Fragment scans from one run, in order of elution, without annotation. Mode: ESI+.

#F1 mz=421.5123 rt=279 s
s (>25%)	97.0671 121.0688 174.0619 212.0955 276.1292 320.1088 330.9756 371.2140 387.3020 389.2192 401.2643 419.2126 419.2407 419.3480

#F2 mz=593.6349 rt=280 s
s (>25%)	124.0802 155.0961 166.0934 219.1043 243.1571 350.9312 363.1348 387.2315 463.5144 513.2670 548.3365 555.3525 571.4860 591.3086

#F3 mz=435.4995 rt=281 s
s (>25%)	109.1003 141.1679 229.1455 241.0738 259.1076 291.1953 295.1165 306.1736 318.1647 347.2287 363.1276 399.2434 418.2449 433.2561

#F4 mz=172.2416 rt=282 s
s (>25%)	125.1285 128.1040 128.9792 130.0140 131.9999 153.1298

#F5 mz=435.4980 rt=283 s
s (>25%)	110.0708 126.0605 146.0677 158.1039 186.1649 187.0945 275.0853 339.2217 349.2110 354.6571 365.2687 376.1873 415.2344 433.2444

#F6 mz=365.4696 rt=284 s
s (>25%)	98.0021 123.0601 151.0730 167.0688 180.0954 204.1042 240.2348 249.1314 262.2142 270.1174 275.2100 290.7427 363.1892 363.2499

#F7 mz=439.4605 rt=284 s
s (>25%)	88.0774 177.0536 189.0916 204.0882 219.1773 235.1106 255.0613 325.1579 328.1067 337.2485 359.2539 391.7305 421.3294 437.2325

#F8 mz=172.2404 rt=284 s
s (>25%)	112.0731 112.9511 127.0361 128.1014 129.0987 130.9660 132.0019 148.0169 170.0577

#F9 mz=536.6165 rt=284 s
s (>25%)	149.0565 202.1022 207.0942 217.1494 335.1980 343.1506 349.2176 366.0555 397.2413 419.2362 518.3151 519.2831 521.2074 533.3107

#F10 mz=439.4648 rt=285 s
s (>25%)	127.1124 155.0807 169.0911 219.1772 269.1730 277.1609 279.0486 283.1991 322.3187 334.9502 385.1929 402.7510 414.0298 437.2412

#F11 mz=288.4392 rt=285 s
s (>25%)	106.0887 114.0853 114.1023 181.1650 202.2209 215.0521 241.2304 241.2520 245.1774 253.1802 261.7299 271.1811 272.1519 280.1902

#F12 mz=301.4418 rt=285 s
s (>25%)	299.1809
m (5-25%)	149.1179 183.0473 183.1711 207.0712 210.1029 240.2307 241.2366 269.1664 269.2024 273.1079 279.2151 283.1891 291.1489

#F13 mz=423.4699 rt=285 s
s (>25%)	141.0893 179.1380 185.1179 249.1313 264.9070 297.0737 309.0583 321.1480 323.1802 330.1569 384.1899 407.1957 421.2302 421.2841

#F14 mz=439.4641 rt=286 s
s (>25%)	134.1089 160.0460 169.0939 193.0468 282.0988 297.1255 300.0962 315.0728 351.0534 360.2278 385.2402 400.7454 406.4737 414.3056

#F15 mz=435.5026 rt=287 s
s (>25%)	135.0091 165.0868 165.1251 227.0592 233.0862 265.1437 319.1893 335.2383 345.1470 373.2631 375.1800 399.2252 417.2618 433.2565

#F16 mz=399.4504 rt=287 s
s (>25%)	125.0604 149.1521 193.1214 199.0729 210.8739 212.1356 244.0356 323.1734 326.1204 332.6784 340.1819 363.2174 397.2280 397.6722

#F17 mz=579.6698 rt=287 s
s (>25%)	135.0068 139.0830 255.0678 267.1563 309.2091 361.1985 380.1954 428.8576 494.5825 537.3297 565.3744 576.8667 577.1304 577.3279

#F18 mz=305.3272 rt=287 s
s (>25%)	135.0854 149.0160 161.0923 165.1328 169.0396 265.1826 266.1101 269.2124 285.1818 286.1369 287.2015 289.2215 303.0967 303.2723

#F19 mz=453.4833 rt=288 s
s (>25%)	119.0888 157.0869 159.1159 263.0838 265.0756 369.2298 372.6981 383.2937 395.2119 435.2308 441.7515 450.2562 451.2284 451.2671

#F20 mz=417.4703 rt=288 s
s (>25%)	97.1001 109.1020 115.0522 117.9234 121.1079 151.8101 205.0548 245.1340 280.0738 298.1277 331.1594 357.1413 399.2317 406.1728

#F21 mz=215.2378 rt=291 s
s (>25%)	105.0534 106.0582 144.0809 177.0063 196.9955 199.1293 202.1196 205.0295

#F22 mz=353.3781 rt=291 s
s (>25%)	107.0873 119.0499 123.0758 131.0825 132.1050 177.0566 179.0399 190.1167 195.0732 205.0067 211.1343 291.1947 309.2025 351.2141

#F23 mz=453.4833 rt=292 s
s (>25%)	115.0420 121.1062 151.0736 173.0895 231.1317 273.1420 277.0925 308.1684 313.2082 359.1950 394.2724 407.6875 435.2614 451.2281

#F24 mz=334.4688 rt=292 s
s (>25%)	126.9649 128.0118 150.0652 171.0900 179.0719 192.0920 223.0898 234.1241 263.2332 280.2847 311.1902 313.1483 316.2824 328.9880

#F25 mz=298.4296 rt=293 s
s (>25%)	219.2101 278.2504 280.2614
m (5-25%)	106.0811 111.0838 124.1204 156.9979 167.1649 219.0784 233.1178 250.2557 257.2427 259.1561 274.7100

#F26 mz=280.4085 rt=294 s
s (>25%)	124.0694 128.1066 139.9344 156.0793 159.1142 161.1411 169.0818 176.1160 193.0035 219.0636 223.2744 224.1136 237.0533 278.1882

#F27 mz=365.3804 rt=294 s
s (>25%)	110.1066 138.0157 189.0462 213.0534 225.2142 226.1617 244.9920 267.1446 291.2025 321.1535 326.1615 347.1774 351.2490 363.1822

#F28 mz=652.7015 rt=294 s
s (>25%)	171.1346 205.1186 221.1093 221.1329 245.9678 267.1512 281.1519 295.1478 338.2635 339.2711 340.1910 373.1919 650.2405 650.5353

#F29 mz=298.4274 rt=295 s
s (>25%)	106.8904 143.0733 149.0172 153.0839 155.0499 206.0864 229.1526 238.1029 244.1152 257.2470 261.1242 278.1049 279.2576 280.2626

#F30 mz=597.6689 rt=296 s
s (>25%)	123.0395 177.1132 197.1288 247.0815 277.2537 333.1686 381.2324 455.3597 462.6793 563.4095 568.3037 585.3111 593.1308 595.3429

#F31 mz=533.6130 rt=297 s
s (>25%)	239.0964 258.0570 271.1681 333.1905 333.3212 344.0723 345.2433 374.1212 400.9371 402.2331 415.2464 430.1697 516.3235 531.2926

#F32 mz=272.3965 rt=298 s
s (>25%)	254.2451
m (5-25%)	133.0736 149.1251 189.1602 198.1672 207.2090 233.0926 236.2396 237.1781 239.1064 248.2629 250.2892 255.2523 256.2543

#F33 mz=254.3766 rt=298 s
s (>25%)	97.0682 115.9671 131.0477 151.0753 161.0441 176.8710 202.1250 202.9916 211.9793 222.1185 235.2057 236.2413 237.1781 239.1280

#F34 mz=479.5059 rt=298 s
s (>25%)	171.1388 183.0959 214.0645 216.0165 253.1557 277.1817 283.1667 353.0035 435.2206 445.2612 458.1338 461.2784 463.3444 477.2878

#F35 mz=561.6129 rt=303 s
s (>25%)	94.9396 213.1061 227.1275 245.1372 261.1299 339.1135 369.2303 386.1809 387.2356 401.2197 543.1108 543.3159 544.3124 559.3301

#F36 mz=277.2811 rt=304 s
s (>25%)	105.0704 109.0603 123.1198 157.0124 189.0458 193.0778 239.0395 239.1902 239.2149 257.1899 265.9330 267.1610 275.1556 275.2018

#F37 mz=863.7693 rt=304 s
s (>25%)	96.0811 117.0348 145.0314 177.0547 203.1069 205.0556 238.0652 304.2834 325.1028 347.1262 351.1521 365.1376 651.2792 829.4858

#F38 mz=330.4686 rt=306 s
s (>25%)	118.9932 123.0403 151.1100 193.0806 244.1176 247.2114 256.7211 264.1223 267.1285 276.2657 289.1522 294.2777 295.2780 322.7178

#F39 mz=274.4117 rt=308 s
s (>25%)	256.2606
m (5-25%)	95.0930 101.8587 109.1041 133.9825 149.0966 190.0790 214.9339 221.0296 227.1206 234.1217 238.2469 256.3051 257.2624

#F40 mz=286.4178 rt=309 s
s (>25%)	268.2654
m (5-25%)	104.0127 115.0524 132.8839 144.1003 179.1604 209.0472 216.1258 227.2646 229.9964 239.1600 268.1219 268.1935 269.2714

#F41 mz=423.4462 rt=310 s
s (>25%)	124.1222 147.0821 173.0714 178.0966 223.1053 235.0605 311.1110 354.8059 375.2490 385.1970 389.1946 403.2387 407.3005 421.2543

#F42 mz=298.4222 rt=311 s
s (>25%)	280.2589
m (5-25%)	112.0121 121.9921 123.1243 130.9981 133.0971 152.1146 155.1060 167.1105 193.1118 196.1089 223.0693 231.9254 277.1331

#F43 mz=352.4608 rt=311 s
s (>25%)	108.0135 122.1064 159.1138 171.0926 203.0207 221.0442 221.1122 242.1011 256.1158 257.1139 305.2388 306.1712 320.1459 332.1620

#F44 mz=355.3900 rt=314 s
s (>25%)	134.0053 141.0872 153.0977 231.0534 240.1298 245.0387 245.0698 271.1731 279.1140 283.1475 307.1990 335.1968 340.2724 353.1879

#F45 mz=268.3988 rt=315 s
s (>25%)	121.0597 148.0099 149.1279 185.0158 193.0363 193.0888 203.8663 229.0976 235.2064 238.2573 250.2584 251.2068 266.1375 266.2089

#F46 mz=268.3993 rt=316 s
s (>25%)	130.9979 137.1304 165.1278 185.9830 197.1884 226.9460 231.1227 238.2506 239.2577 251.1466 251.1971 256.1249 261.2807 262.7527

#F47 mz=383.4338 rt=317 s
s (>25%)	247.1735 292.1472 381.2149 381.2586
m (5-25%)	186.0780 236.1531 276.2025 285.1361 300.1115 304.1129 324.0664 336.1808 369.2589 375.1630

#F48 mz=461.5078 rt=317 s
s (>25%)	181.1146 245.1349 246.1422 261.1135 273.1694 309.2002 337.2177 340.0371 371.2077 399.2596 443.2579 444.2717 459.2699 459.2943

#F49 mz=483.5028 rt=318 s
s (>25%)	130.9866 173.0997 213.0444 228.0626 242.0761 249.1076 291.1483 296.1846 315.1664 323.1824 395.1989 431.2458 468.2541 481.2828

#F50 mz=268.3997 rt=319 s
s (>25%)	91.0540 108.8648 138.0872 150.1889 172.0877 187.0888 205.1349 219.1041 223.1994 225.1328 229.0097 229.2265 236.0885 252.3112

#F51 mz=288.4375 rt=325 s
s (>25%)	270.2774
m (5-25%)	80.9910 199.0497 216.0566 227.1905 227.2565 232.0751 233.1312 240.2686 247.9829 252.2659 255.9228 268.2628 271.2826

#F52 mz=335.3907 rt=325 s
s (>25%)	91.0555 178.1667 213.0924 250.9560 252.0604 263.0124 270.9811 272.1780 276.0356 287.0831 309.2054 313.1400 317.9435 333.2011

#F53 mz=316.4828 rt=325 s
s (>25%)	96.0901 106.0510 147.1170 152.1601 203.0191 217.1929 237.0515 259.1607 278.1488 279.2236 282.2723 299.1664 300.2859 301.1758

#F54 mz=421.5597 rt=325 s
s (>25%)	101.9261 233.0796 318.2771 319.2824 363.1562 419.2322 419.2640
m (5-25%)	191.0002 267.1234 279.0987 344.1459 380.1567 391.2192 413.2374

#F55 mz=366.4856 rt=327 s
s (>25%)	215.9772 223.0463 237.1522 240.1430 249.1455 255.9892 258.0115 262.1897 268.2492 291.2545 300.8714 328.2466 348.0950 362.9892

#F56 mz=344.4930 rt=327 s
s (>25%)	308.2915
m (5-25%)	155.1018 225.2170 227.1328 242.2490 278.2795 279.2806 307.2271 309.2945 310.2971 315.1315 326.3036 331.1691 342.2156

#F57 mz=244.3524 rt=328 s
s (>25%)	95.0821 134.9962 183.1819 198.0761 226.0126 227.1990 228.1986
m (5-25%)	110.1006 125.9629 131.0901 139.0042 241.2725

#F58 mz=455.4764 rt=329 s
s (>25%)	109.0634 157.0881 178.1688 205.1163 209.1512 213.1179 235.8392 299.1961 345.1238 351.2164 388.6955 393.2278 393.8870 453.2869

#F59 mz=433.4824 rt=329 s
s (>25%)	107.0497 155.9629 171.1038 174.8907 187.1365 201.0417 235.0576 237.1472 238.1487 257.0981 293.1693 373.2045 401.4419 426.1538

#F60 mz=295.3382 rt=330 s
s (>25%)	98.9864 113.9970 153.0224 159.9616 160.1336 163.1507 194.0975 195.1690 221.1483 236.1694 268.2653 277.2163 293.1658 293.2415

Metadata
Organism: Homo sapiens
MS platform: maXis
Sample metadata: method: electrospray ionization (positive), C18 reverse phase, maXis Impact; material: skin swab; clinical group: healthy; extract: ethanol-water (1:1)
Data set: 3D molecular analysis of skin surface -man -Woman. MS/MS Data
